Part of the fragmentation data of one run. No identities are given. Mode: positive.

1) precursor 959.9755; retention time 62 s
421.514 5
446.751 5
721.677 5
775.433 4
781.564 4
806.104 5
812.525 4
819.091 4
834.119 4
837.635 4
863.524 5
871.567 4
884.117 5
887.054 6
890.526 4
894.962 4
928.921 4
959.968 100

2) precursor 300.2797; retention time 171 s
139.043 8
140.143 25
151.038 11
152.114 10
162.974 7
163.980 8
179.957 8
180.979 8
181.075 9
182.111 8
212.995 8
220.108 14
221.112 15
221.228 7
235.955 7
239.242 8
257.245 9
259.118 9
283.072 8
288.981 8
290.916 9
300.277 100

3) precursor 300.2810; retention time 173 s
136.988 5
145.102 4
162.972 3
209.048 4
209.155 7
220.990 3
235.161 4
237.060 3
240.240 4
244.943 3
248.943 4
249.902 5
252.923 3
257.083 3
257.247 6
257.983 6
263.085 4
276.942 4
278.863 3
298.195 4
298.257 4
300.279 100

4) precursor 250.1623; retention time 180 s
77.891 3
105.069 4
121.105 3
138.935 3
142.068 4
151.077 3
162.974 4
163.069 3
165.053 4
167.104 4
181.089 7
182.958 3
183.861 3
186.956 3
197.066 3
207.104 7
216.047 4
220.113 9
234.120 4
244.133 3
248.143 46
250.161 100

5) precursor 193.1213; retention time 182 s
95.045 8
107.971 8
114.033 10
117.060 7
133.013 8
133.100 8
134.944 9
134.985 7
136.037 8
137.093 8
141.012 9
141.034 8
144.001 8
151.104 9
151.126 7
156.015 9
162.051 8
162.972 12
169.073 7
171.067 6
176.123 8
193.119 100

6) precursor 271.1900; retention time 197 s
95.088 7
128.951 8
139.083 7
158.965 9
168.053 7
170.952 6
193.124 6
202.046 6
203.937 7
209.152 7
213.114 7
214.080 7
222.937 8
224.913 6
228.943 8
232.078 7
239.044 8
249.160 6
252.916 7
253.020 6
255.155 7
271.190 100

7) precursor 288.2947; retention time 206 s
160.129 50
166.102 46
174.026 40
192.107 45
197.972 40
202.116 44
202.196 42
209.097 48
210.088 42
211.140 44
221.117 39
222.915 42
230.095 50
232.095 51
239.186 39
248.983 56
253.968 47
265.149 48
269.193 42
271.136 81
273.211 79
286.308 100

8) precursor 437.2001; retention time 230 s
184.896 9
194.065 7
207.104 9
263.123 7
281.157 8
295.195 7
309.883 8
311.870 9
316.877 8
330.937 8
347.079 10
348.898 8
349.657 8
357.058 8
359.020 7
359.921 7
366.875 9
378.912 7
394.041 9
403.021 7
435.198 12
437.195 100

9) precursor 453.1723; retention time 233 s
131.085 8
190.093 8
235.091 8
235.134 12
249.149 7
252.900 9
285.006 10
291.908 8
304.012 7
304.908 10
334.372 7
347.172 8
362.901 8
372.941 8
374.438 10
391.159 8
392.873 8
402.043 8
438.718 9
439.494 8
451.262 9
453.168 100

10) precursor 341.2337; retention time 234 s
92.056 7
117.067 9
141.024 7
161.090 7
212.092 7
214.925 7
215.889 7
240.916 7
243.155 8
251.187 7
262.052 11
282.066 7
282.256 8
283.197 7
288.927 8
301.888 8
303.176 7
304.991 7
317.896 8
336.059 8
339.155 9
341.229 100

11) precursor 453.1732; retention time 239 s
113.070 4
216.755 4
223.093 4
233.233 4
292.881 4
299.861 5
302.895 5
335.056 4
347.361 6
348.947 5
352.118 4
356.889 5
370.895 4
403.097 5
405.018 4
405.919 4
408.023 4
429.664 4
450.186 4
450.257 4
451.293 5
453.167 100

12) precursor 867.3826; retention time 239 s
280.190 6
316.924 6
402.738 5
437.186 14
452.830 10
453.167 100
453.219 7
454.171 43
455.168 12
515.883 5
592.727 5
640.734 7
664.878 6
676.875 6
705.671 6
707.846 8
736.974 5
763.683 7
776.702 5
781.719 6
788.635 5
823.083 5

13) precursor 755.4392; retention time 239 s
156.946 7
179.216 6
216.920 5
233.272 8
336.946 5
341.168 8
341.223 12
349.140 6
430.655 6
437.118 6
437.192 100
438.093 5
438.199 32
439.193 5
622.839 6
628.699 5
636.734 6
648.698 5
652.237 8
652.730 6
661.700 7
677.735 6

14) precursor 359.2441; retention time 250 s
97.015 5
129.039 4
149.015 4
159.078 4
167.076 4
179.195 4
185.115 5
191.074 4
228.022 4
228.118 4
229.090 4
261.141 8
265.171 4
271.110 5
275.096 4
278.961 6
279.099 32
280.104 10
285.103 4
308.900 5
357.226 7
359.242 100

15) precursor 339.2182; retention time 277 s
197.077 7
229.039 3
239.087 3
240.987 3
244.911 3
252.911 3
252.982 3
260.775 4
260.917 3
265.019 3
272.922 3
276.951 3
279.904 5
279.947 3
296.918 3
302.829 3
311.940 3
312.872 3
313.263 3
337.101 11
337.285 4
339.215 100

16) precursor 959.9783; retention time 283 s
161.052 7
625.051 7
660.364 7
772.807 7
777.268 12
780.095 8
783.668 7
807.132 10
809.276 8
829.141 7
851.667 8
857.654 8
859.649 7
864.663 7
866.719 8
874.818 9
894.675 8
899.229 8
928.774 7
944.001 10
956.499 7
959.966 100

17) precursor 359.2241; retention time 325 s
105.075 54
110.976 71
135.052 63
137.046 67
146.111 72
162.175 58
177.162 70
207.101 57
208.933 58
220.929 100
226.954 84
265.959 70
274.047 55
275.157 89
288.918 89
298.893 61
303.876 58
315.872 63
328.270 57
334.273 54
337.379 64
338.874 84

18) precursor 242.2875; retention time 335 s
59.892 7
95.090 7
121.105 7
124.997 7
133.068 8
133.102 7
138.029 7
144.066 8
155.002 9
158.015 7
158.155 8
161.092 7
176.070 8
179.088 7
181.124 7
197.089 7
199.985 8
202.037 7
202.926 7
214.126 7
227.142 7
242.287 100

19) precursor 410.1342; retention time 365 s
142.045 3
149.094 3
171.008 5
179.075 3
189.083 4
252.991 4
270.133 4
297.191 3
301.139 3
302.170 4
310.269 3
330.204 29
331.204 11
338.277 4
343.219 5
348.200 3
351.226 3
375.301 3
388.883 5
407.822 3
408.172 4
410.131 100

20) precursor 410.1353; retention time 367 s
107.090 7
119.083 7
124.042 6
130.079 6
139.116 8
189.093 7
190.948 6
217.110 6
230.128 6
244.158 6
285.109 6
297.220 9
304.869 7
311.884 6
330.202 20
330.238 6
361.200 7
364.095 8
372.169 7
388.889 7
408.286 6
410.130 100

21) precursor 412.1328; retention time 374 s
128.058 6
135.114 6
157.999 9
171.004 7
185.094 6
218.112 6
221.153 6
241.086 10
251.096 6
277.114 6
284.119 6
287.140 6
297.172 6
301.131 8
301.214 6
330.202 41
339.402 6
355.218 6
376.211 7
389.861 7
409.276 6
410.130 100

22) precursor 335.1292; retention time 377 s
96.045 4
105.071 4
134.943 4
137.100 5
156.894 4
158.924 4
229.057 5
232.917 4
247.109 6
248.209 4
264.961 4
271.162 5
279.210 5
279.918 5
286.893 4
289.180 4
291.193 4
295.164 7
305.012 6
333.155 5
333.240 4
335.127 100

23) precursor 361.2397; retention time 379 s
120.082 5
147.082 7
151.112 5
158.965 11
159.108 5
173.130 5
187.117 5
201.127 4
221.117 4
235.192 5
247.062 5
248.159 5
261.113 5
271.300 5
276.849 5
296.044 5
300.889 4
327.197 6
345.246 4
346.286 4
359.219 6
361.235 100

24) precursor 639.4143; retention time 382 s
173.022 5
179.033 5
186.010 4
199.094 5
251.096 6
264.149 4
287.164 5
302.030 5
335.133 5
355.901 5
358.234 8
359.224 5
361.232 15
365.147 6
411.998 4
467.306 6
475.760 5
483.217 5
506.873 6
527.362 5
555.322 5
639.410 100

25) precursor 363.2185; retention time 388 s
139.177 5
144.073 4
171.072 4
195.070 7
196.097 4
217.107 5
217.160 4
227.105 4
232.179 4
247.181 4
251.199 5
263.185 5
269.885 5
287.173 4
301.236 6
303.127 4
335.194 4
335.285 4
347.261 5
360.275 4
361.236 15
363.215 100

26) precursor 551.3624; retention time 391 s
142.059 41
199.096 44
229.009 48
235.134 60
257.105 43
259.110 42
315.113 45
337.111 57
337.249 41
347.076 53
357.182 47
366.984 43
403.265 68
407.023 57
409.976 44
439.060 54
465.229 77
484.018 100
518.097 45
518.962 43
527.001 48
548.303 43

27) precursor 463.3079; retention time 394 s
134.101 7
135.112 5
140.141 6
147.981 7
171.064 6
233.111 5
243.116 6
253.096 6
257.095 5
296.870 6
300.951 5
320.894 6
324.083 5
329.039 6
362.423 5
373.845 5
376.254 5
418.470 5
445.287 5
446.237 5
461.789 5
463.302 100

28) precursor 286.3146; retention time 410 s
69.893 40
123.117 34
127.149 35
135.110 32
140.113 35
145.131 38
150.198 36
158.125 33
174.131 35
176.078 33
176.107 37
220.939 83
236.093 32
238.946 31
241.076 33
255.944 31
256.142 45
258.889 32
261.087 38
268.293 53
284.295 100
284.328 45

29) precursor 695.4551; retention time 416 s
135.005 9
198.897 8
224.919 8
226.946 19
236.738 9
243.937 9
251.158 8
257.108 9
309.169 11
333.833 8
352.263 8
357.242 8
359.216 100
360.222 40
363.246 14
363.275 11
424.909 14
437.293 9
452.308 8
453.301 8
523.005 9
627.331 8

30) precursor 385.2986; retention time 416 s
109.099 34
121.098 35
153.129 33
165.096 27
191.102 28
223.170 28
231.101 30
231.143 29
231.985 27
243.161 28
273.017 32
273.260 30
275.208 33
319.213 38
329.188 34
339.233 27
342.964 29
343.182 29
354.190 35
364.278 42
383.211 100
383.334 41

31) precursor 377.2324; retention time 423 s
107.085 7
140.828 4
153.063 5
192.094 4
205.152 4
232.134 4
249.094 5
250.157 4
251.203 12
253.169 4
260.065 4
267.159 4
267.229 5
279.159 6
281.228 4
311.259 5
327.776 6
350.223 4
356.810 5
374.314 4
375.220 7
377.230 100

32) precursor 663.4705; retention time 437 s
158.967 6
161.100 6
218.959 4
226.944 4
233.102 4
257.734 5
275.149 5
341.206 10
342.213 5
343.229 7
344.208 5
345.203 4
345.240 100
345.790 4
346.243 8
363.241 4
377.363 5
378.241 4
411.186 5
522.759 4
591.255 4
598.775 5

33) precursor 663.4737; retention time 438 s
272.938 4
341.213 6
345.240 100
346.243 15
465.354 3
663.466 18

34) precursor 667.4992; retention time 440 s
345.205 37
345.240 100
346.209 12
346.243 27
664.468 3

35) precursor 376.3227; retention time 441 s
149.053 5
153.060 4
161.092 5
173.077 5
189.019 4
211.183 5
227.052 5
255.231 4
269.225 5
274.133 5
275.121 5
292.340 5
308.907 5
320.302 6
322.011 4
346.204 5
349.270 5
360.364 5
361.196 5
367.415 5
374.218 5
376.318 100

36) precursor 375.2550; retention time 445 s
148.959 2
153.011 2
162.016 2
193.060 2
193.127 2
193.836 2
226.941 2
235.103 2
259.180 2
261.895 2
279.189 2
279.282 2
284.156 2
285.150 2
293.884 2
313.207 2
324.244 2
326.265 2
332.743 2
337.933 2
373.232 3
375.252 100

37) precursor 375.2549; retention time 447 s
107.086 2
133.093 1
138.067 2
149.947 1
161.093 1
168.110 1
172.097 2
174.976 1
175.079 2
209.135 1
226.049 2
251.112 2
255.162 1
261.149 1
291.203 1
300.148 1
300.213 2
330.163 1
371.214 2
373.238 2
373.276 1
375.253 100

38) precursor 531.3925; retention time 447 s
109.097 6
153.085 7
155.109 7
194.058 6
203.043 6
252.154 8
285.140 9
293.069 10
294.215 6
327.154 6
346.246 7
371.225 8
388.232 7
417.198 6
419.245 6
476.703 10
480.784 6
493.298 6
499.159 6
512.936 7
515.283 7
531.385 100

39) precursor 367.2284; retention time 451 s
48.935 8
122.105 7
171.132 7
176.120 6
177.124 8
179.106 7
209.120 7
235.109 7
251.095 7
255.190 7
263.155 7
267.230 6
286.196 8
288.706 9
301.065 8
307.258 7
324.290 7
347.256 6
353.082 7
365.211 7
365.267 36
367.224 100

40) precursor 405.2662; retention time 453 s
148.117 13
163.000 6
180.118 6
193.113 6
208.099 7
218.085 7
222.911 5
223.134 6
233.069 6
251.155 6
253.191 6
275.073 5
297.144 6
307.186 16
337.237 22
359.219 11
374.745 6
374.903 8
387.247 6
388.301 7
403.296 12
405.261 100

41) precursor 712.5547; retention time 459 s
185.110 9
218.126 10
221.178 9
250.174 15
262.177 36
263.183 15
269.911 9
301.183 10
343.225 100
344.226 29
345.234 10
374.296 12
391.245 60
392.245 34
392.314 85
393.315 39
393.824 9
413.230 15
441.348 9
453.337 11
459.162 10
466.230 9

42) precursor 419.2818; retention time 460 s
111.890 2
149.022 2
167.109 2
189.019 2
191.184 2
216.104 4
224.024 2
238.082 3
255.842 2
271.188 2
297.206 2
323.255 6
333.209 3
353.303 2
364.278 2
372.188 2
377.310 2
377.950 2
416.262 2
417.250 2
417.298 2
419.277 100

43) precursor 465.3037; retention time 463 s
137.065 3
241.043 6
294.087 3
295.093 14
296.100 17
297.110 4
298.112 3
309.103 3
323.158 7
351.158 18
352.165 24
353.174 30
354.173 10
355.178 5
369.769 3
408.228 38
409.235 41
410.236 11
423.321 5
428.251 3
463.271 3
465.299 100

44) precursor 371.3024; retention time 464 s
44.926 41
122.024 44
129.005 38
137.065 47
140.123 36
162.985 41
227.157 38
244.146 33
252.115 38
267.168 34
274.183 42
277.176 100
278.195 41
285.177 38
305.906 34
321.197 33
335.260 36
339.692 35
348.248 50
361.775 48
369.168 35
369.241 72

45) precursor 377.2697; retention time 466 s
145.102 7
145.945 8
176.152 7
193.085 7
211.070 8
221.075 7
229.093 8
235.130 7
258.165 8
267.157 11
281.244 10
292.132 7
333.242 16
335.151 14
335.214 8
341.230 9
351.741 10
353.165 9
374.306 51
375.247 13
375.303 31
377.264 100

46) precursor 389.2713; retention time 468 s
106.079 22
124.051 22
147.116 22
173.080 25
178.117 25
185.096 22
222.175 22
222.935 24
236.165 40
261.171 24
262.177 100
265.068 22
324.201 22
325.992 22
363.185 29
370.205 26
374.306 49
375.243 24
375.305 25
387.135 25
387.247 30
389.269 55

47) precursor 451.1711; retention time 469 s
119.057 9
135.052 11
169.053 10
203.043 9
212.095 10
219.065 9
255.012 9
255.232 11
286.897 10
311.941 9
330.105 13
354.243 12
362.309 10
369.239 100
370.198 9
370.242 20
391.222 10
393.200 9
410.069 10
413.271 9
449.166 16
451.166 22

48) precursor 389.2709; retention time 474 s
147.067 4
191.049 3
191.900 3
216.178 4
233.178 4
262.177 13
263.178 3
278.248 3
285.176 7
289.187 3
299.159 3
304.196 5
322.225 3
324.684 4
336.343 3
347.179 4
351.229 3
357.174 4
363.317 3
374.302 3
387.248 20
389.265 100

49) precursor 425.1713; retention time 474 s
109.030 8
129.956 7
139.111 6
151.080 9
165.075 5
173.213 6
179.133 6
187.040 8
222.133 6
223.158 7
276.124 7
284.196 6
288.922 12
324.240 6
328.288 6
345.194 5
345.239 100
346.240 38
380.908 5
397.256 6
422.384 10
423.274 10

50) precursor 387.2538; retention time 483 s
133.063 6
160.048 6
161.097 5
176.109 6
177.125 7
194.112 7
201.047 6
214.913 6
217.120 6
218.127 20
237.112 6
259.125 7
303.113 6
305.230 6
307.223 100
308.230 15
310.241 6
311.142 7
357.231 6
369.245 8
370.250 6
385.173 9

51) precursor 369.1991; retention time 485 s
133.914 11
159.118 9
160.124 9
171.116 9
209.088 10
225.160 9
232.094 10
263.135 41
263.162 9
265.152 22
265.181 10
281.142 26
283.810 10
295.158 19
297.170 9
299.162 9
302.151 10
326.165 9
337.176 15
341.186 9
367.232 26
369.195 100

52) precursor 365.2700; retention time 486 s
117.015 10
163.147 8
179.068 12
180.069 7
181.021 8
207.046 9
216.187 7
226.950 8
234.151 17
235.122 12
235.144 10
240.134 8
245.229 8
249.093 8
265.135 8
275.162 31
297.183 8
313.140 11
324.173 7
345.242 7
363.245 16
365.267 100

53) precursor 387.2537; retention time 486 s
45.012 10
147.115 9
163.155 9
217.985 9
218.127 12
221.128 11
258.163 9
259.133 29
261.141 15
277.136 9
304.903 10
307.224 100
308.228 14
322.175 10
322.210 11
322.245 10
329.244 9
331.187 11
371.101 9
385.156 14
385.230 16
387.252 18

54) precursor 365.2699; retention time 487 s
107.090 9
125.064 7
157.108 13
158.964 9
159.115 8
179.099 7
193.074 8
231.206 7
234.161 7
236.215 8
247.215 7
275.161 16
296.938 7
307.289 7
320.222 9
322.171 8
331.197 8
337.069 7
342.153 7
362.246 11
363.252 17
365.265 100

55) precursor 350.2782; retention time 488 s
144.025 24
147.123 36
166.818 28
181.073 26
207.101 21
220.114 24
234.115 29
247.127 39
248.143 24
277.218 25
287.179 23
305.207 39
307.188 25
307.233 23
312.263 24
323.205 24
328.248 23
330.763 28
335.941 23
348.219 100
348.252 53
350.276 92

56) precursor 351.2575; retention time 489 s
94.890 8
137.061 36
139.074 10
147.119 11
149.131 9
167.107 8
172.891 8
175.091 8
175.118 8
235.167 9
241.191 9
249.219 9
250.803 9
277.219 19
279.226 8
280.217 10
305.211 94
306.214 17
307.209 9
308.121 8
348.248 8
349.272 100

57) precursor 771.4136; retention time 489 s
63.011 14
71.906 15
134.936 11
195.004 11
254.237 11
362.972 13
386.156 11
387.287 11
389.264 18
391.286 14
396.233 16
405.257 100
406.270 15
417.165 11
421.244 12
447.100 13
469.209 13
474.124 11
529.155 17
533.169 12
598.327 11
771.413 17

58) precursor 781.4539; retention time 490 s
199.049 10
263.095 11
290.048 10
307.223 20
333.175 11
339.054 10
365.084 11
367.091 10
372.265 10
400.283 11
405.261 100
406.268 19
427.229 10
471.241 19
496.294 10
547.292 10
551.398 10
723.046 10
740.713 10
779.433 12
779.512 17
781.446 24

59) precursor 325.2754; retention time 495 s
111.117 4
151.115 4
179.140 15
188.114 4
189.120 5
191.105 8
221.167 5
223.759 5
237.152 5
241.194 6
245.225 6
253.112 5
259.209 7
263.240 6
276.153 4
277.215 27
279.223 6
304.202 4
309.281 5
317.201 5
323.254 19
325.272 100

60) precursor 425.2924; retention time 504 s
121.100 1
123.119 1
163.155 2
186.032 1
189.093 2
194.959 1
201.110 2
220.928 1
261.258 1
288.193 1
288.925 2
303.224 1
325.268 9
326.275 2
343.228 2
349.271 5
408.298 1
409.339 2
418.311 2
422.284 1
423.280 2
425.288 100

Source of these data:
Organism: Cyanobacteria
Instrument: maXis
Preparation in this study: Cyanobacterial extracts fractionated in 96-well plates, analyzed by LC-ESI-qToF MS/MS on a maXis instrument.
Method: LC-ESI-qToF MS/MS, maXis
Data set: Cyanobacteria
